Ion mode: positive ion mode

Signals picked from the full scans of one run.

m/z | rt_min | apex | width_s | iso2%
605.561 | 16.78 | 5.0e1 | 6 | -
535.487 | 16.78 | 3.9e1 | 5 | -
445.307 | 16.78 | 3.5e1 | 3 | -
687.646 | 16.78 | 3.5e1 | 5 | -
508.483 | 16.78 | 3.1e1 | 4 | -
486.495 | 16.78 | 1.5e1 | 5 | -
250.175 | 16.78 | 1.4e1 | 9 | -
666.663 | 16.79 | 5.6e1 | 5 | -
688.639 | 16.79 | 4.4e1 | 4 | -
718.688 | 16.79 | 3.8e1 | 10 | -
730.696 | 16.79 | 3.2e1 | 6 | -
646.606 | 16.79 | 6.3e1 | 5 | -
550.519 | 16.79 | 6.3e1 | 4 | -
607.593 | 16.79 | 5.9e1 | 9 | -
603.555 | 16.79 | 5.8e1 | 9 | -
616.567 | 16.79 | 5.4e1 | 9 | -
621.601 | 16.79 | 5.1e1 | 4 | -
690.670 | 16.79 | 4.9e1 | 12 | -
146.978 | 16.79 | 4.1e1 | 4 | -
706.715 | 16.79 | 3.1e1 | 4 | -
569.580 | 16.79 | 2.6e1 | 5 | -
705.697 | 16.79 | 2.5e1 | 6 | -
602.550 | 16.80 | 6.3e1 | 6 | -
534.491 | 16.80 | 4.3e1 | 8 | -
399.304 | 16.80 | 3.5e1 | 4 | -
663.454 | 16.80 | 2.7e1 | 8 | -
541.440 | 16.80 | 1.5e1 | 3 | -
686.636 | 16.81 | 4.8e1 | 6 | -
672.607 | 16.81 | 4.7e1 | 3 | -
565.541 | 16.81 | 4.6e1 | 2 | -
671.604 | 16.81 | 3.4e1 | 4 | -
715.684 | 16.81 | 2.1e1 | 7 | -
414.274 | 16.82 | 5.0e1 | 5 | -
617.573 | 16.82 | 4.6e1 | 4 | -
572.519 | 16.82 | 3.2e1 | 4 | -
519.450 | 16.82 | 2.8e1 | 4 | -
575.402 | 16.82 | 1.7e1 | 4 | -
465.393 | 16.82 | 1.6e1 | 4 | -
540.535 | 16.83 | 4.6e1 | 4 | -
657.610 | 16.83 | 3.5e1 | 2 | -
546.486 | 16.83 | 3.2e1 | 4 | -
556.580 | 16.83 | 2.2e1 | 5 | -
709.503 | 16.83 | 1.7e1 | 5 | -
250.177 | 16.83 | 1.6e1 | 4 | -
500.512 | 16.83 | 1.5e1 | 5 | -
421.334 | 16.83 | 1.5e1 | 5 | -
674.638 | 16.84 | 5.7e1 | 12 | -
668.628 | 16.84 | 4.6e1 | 6 | -
670.601 | 16.84 | 4.5e1 | 12 | -
639.648 | 16.84 | 3.1e1 | 3 | -
102.128 | 16.84 | 3.1e1 | 17 | -
170.095 | 16.84 | 1.6e1 | 10 | -
593.572 | 16.84 | 6.2e1 | 11 | -
649.635 | 16.84 | 5.1e1 | 5 | -
677.648 | 16.84 | 3.7e1 | 4 | -
710.671 | 16.84 | 3.4e1 | 5 | -
656.589 | 16.84 | 3.4e1 | 3 | -
385.296 | 16.84 | 2.8e1 | 4 | -
638.636 | 16.85 | 6.1e1 | 13 | -
524.504 | 16.85 | 5.0e1 | 12 | -
652.658 | 16.85 | 4.8e1 | 5 | -
688.664 | 16.85 | 4.0e1 | 4 | -
401.283 | 16.85 | 3.2e1 | 5 | -
691.670 | 16.85 | 3.1e1 | 8 | -
538.165 | 16.85 | 2.6e1 | 4 | -
555.441 | 16.85 | 1.7e1 | 7 | -
536.507 | 16.86 | 5.1e1 | 8 | -
659.619 | 16.86 | 4.8e1 | 8 | -
565.549 | 16.86 | 4.8e1 | 6 | -
534.501 | 16.86 | 4.5e1 | 6 | -
647.615 | 16.86 | 4.4e1 | 7 | -
537.163 | 16.86 | 4.4e1 | 4 | -
341.262 | 16.86 | 1.8e1 | 7 | -
716.677 | 16.87 | 5.2e1 | 5 | -
560.508 | 16.87 | 4.5e1 | 5 | -
574.519 | 16.87 | 4.2e1 | 3 | -
671.611 | 16.87 | 3.5e1 | 4 | -
712.664 | 16.87 | 3.0e1 | 9 | -
520.465 | 16.87 | 3.0e1 | 5 | -
473.354 | 16.87 | 3.0e1 | 4 | -
518.455 | 16.87 | 2.6e1 | 8 | -
616.571 | 16.88 | 5.6e1 | 4 | -
357.254 | 16.88 | 4.1e1 | 7 | -
355.283 | 16.88 | 2.4e1 | 5 | -
542.556 | 16.88 | 1.9e1 | 3 | -
111.021 | 16.88 | 1.6e1 | 5 | -
112.086 | 16.88 | 1.1e1 | 8 | -
617.568 | 16.89 | 5.1e1 | 4 | -
567.544 | 16.89 | 4.7e1 | 8 | -
692.696 | 16.89 | 4.4e1 | 5 | -
429.316 | 16.89 | 3.5e1 | 4 | -
547.494 | 16.89 | 3.0e1 | 4 | -
583.589 | 16.89 | 3.0e1 | 5 | -
498.501 | 16.89 | 3.0e1 | 5 | -
611.628 | 16.89 | 2.1e1 | 5 | -
609.594 | 16.90 | 5.9e1 | 8 | -
599.507 | 16.90 | 3.0e1 | 4 | -
415.290 | 16.90 | 2.6e1 | 9 | -
129.987 | 16.90 | 2.5e1 | 13 | -
452.401 | 16.90 | 2.2e1 | 4 | -
538.523 | 16.90 | 6.0e1 | 9 | -
678.663 | 16.90 | 5.9e1 | 7 | -
551.523 | 16.90 | 3.7e1 | 3 | -
583.491 | 16.90 | 2.1e1 | 5 | -
380.336 | 16.90 | 1.9e1 | 7 | -
495.470 | 16.90 | 1.8e1 | 3 | -
541.547 | 16.90 | 1.8e1 | 4 | -
615.546 | 16.91 | 4.7e1 | 5 | -
537.512 | 16.91 | 3.4e1 | 6 | -
510.492 | 16.91 | 3.4e1 | 4 | -
685.618 | 16.91 | 3.1e1 | 12 | -
669.610 | 16.91 | 3.0e1 | 4 | -
626.646 | 16.91 | 2.9e1 | 4 | -
477.405 | 16.91 | 1.3e1 | 5 | -
579.558 | 16.92 | 6.1e1 | 15 | -
602.547 | 16.92 | 5.7e1 | 5 | -
643.576 | 16.92 | 4.3e1 | 6 | -
313.237 | 16.92 | 2.6e1 | 8 | -
331.200 | 16.92 | 1.3e1 | 6 | -
124.085 | 16.92 | 1.2e1 | 9 | -
217.102 | 16.93 | 3.2e1 | 5 | -
392.280 | 16.93 | 2.2e1 | 3 | -
507.461 | 16.93 | 2.1e1 | 6 | -
484.484 | 16.93 | 2.0e1 | 5 | -
380.326 | 16.93 | 1.9e1 | 7 | -
674.647 | 16.94 | 5.5e1 | 6 | -
658.610 | 16.94 | 5.3e1 | 7 | -
641.572 | 16.94 | 3.7e1 | 8 | -
217.107 | 16.94 | 2.7e1 | 14 | -
527.534 | 16.94 | 1.8e1 | 4 | -
927.231 | 16.94 | 1.7e1 | 5 | -
515.427 | 16.94 | 1.5e1 | 4 | -
635.613 | 16.95 | 5.8e1 | 21 | -
623.607 | 16.95 | 5.8e1 | 7 | -
567.552 | 16.95 | 4.6e1 | 3 | -
651.651 | 16.95 | 4.6e1 | 6 | -
549.508 | 16.95 | 4.0e1 | 5 | -
679.662 | 16.95 | 4.0e1 | 4 | -
414.273 | 16.95 | 3.5e1 | 8 | -
485.364 | 16.95 | 2.0e1 | 3 | -
495.453 | 16.95 | 1.8e1 | 5 | -
479.428 | 16.95 | 1.4e1 | 5 | -
602.560 | 16.95 | 5.6e1 | 11 | -
633.591 | 16.95 | 5.2e1 | 4 | -
681.622 | 16.95 | 5.2e1 | 10 | -
686.618 | 16.95 | 4.7e1 | 6 | -
738.702 | 16.95 | 3.1e1 | 4 | -
664.654 | 16.96 | 6.0e1 | 10 | -
591.544 | 16.96 | 5.6e1 | 6 | -
661.624 | 16.96 | 4.8e1 | 5 | -
631.588 | 16.96 | 4.7e1 | 4 | -
539.523 | 16.96 | 3.4e1 | 2 | -
629.567 | 16.97 | 4.7e1 | 6 | -
549.497 | 16.97 | 4.3e1 | 4 | -
765.498 | 16.97 | 3.3e1 | 5 | -
483.450 | 16.97 | 2.0e1 | 10 | -
481.446 | 16.97 | 1.3e1 | 5 | -
587.518 | 16.98 | 4.1e1 | 6 | -
600.535 | 16.99 | 3.8e1 | 11 | -
671.611 | 16.99 | 3.3e1 | 5 | -
284.183 | 17.01 | 6.2e1 | 3 | -
193.159 | 17.01 | 4.4e1 | 3 | -
303.301 | 17.01 | 3.9e1 | 3 | -
175.146 | 17.01 | 3.4e1 | 4 | -
611.622 | 17.02 | 3.3e1 | 6 | -
558.487 | 17.02 | 2.5e1 | 5 | -
545.487 | 17.02 | 2.3e1 | 5 | -
525.403 | 17.02 | 1.1e1 | 5 | -
510.493 | 17.03 | 4.9e1 | 15 | -
702.668 | 17.03 | 4.8e1 | 10 | -
586.521 | 17.03 | 4.7e1 | 5 | -
523.498 | 17.03 | 3.7e1 | 10 | -
393.303 | 17.03 | 3.1e1 | 4 | -
385.288 | 17.03 | 3.1e1 | 11 | -
745.588 | 17.03 | 2.0e1 | 5 | -
170.098 | 17.03 | 1.5e1 | 4 | -
732.722 | 17.04 | 3.5e1 | 6 | -
525.510 | 17.04 | 3.4e1 | 5 | -
570.470 | 17.04 | 3.2e1 | 5 | -
533.470 | 17.04 | 2.6e1 | 4 | -
556.463 | 17.04 | 2.2e1 | 3 | -
149.931 | 17.04 | 1.1e1 | 6 | -
534.493 | 17.05 | 5.1e1 | 11 | -
551.522 | 17.05 | 4.9e1 | 6 | -
512.520 | 17.05 | 4.3e1 | 7 | -
445.315 | 17.05 | 3.9e1 | 12 | -
683.619 | 17.05 | 3.8e1 | 4 | -
599.527 | 17.05 | 3.6e1 | 7 | -
103.955 | 17.05 | 3.4e1 | 11 | -
509.479 | 17.05 | 2.9e1 | 7 | -
597.607 | 17.05 | 2.9e1 | 4 | -
457.338 | 17.05 | 1.5e1 | 6 | -
548.511 | 17.06 | 5.6e1 | 7 | -
670.625 | 17.06 | 4.8e1 | 5 | -
627.550 | 17.06 | 3.7e1 | 4 | -
506.461 | 17.06 | 2.8e1 | 6 | -
527.527 | 17.06 | 2.7e1 | 4 | -
530.450 | 17.06 | 2.2e1 | 5 | -
707.471 | 17.06 | 1.8e1 | 4 | -
565.537 | 17.06 | 6.2e1 | 15 | -
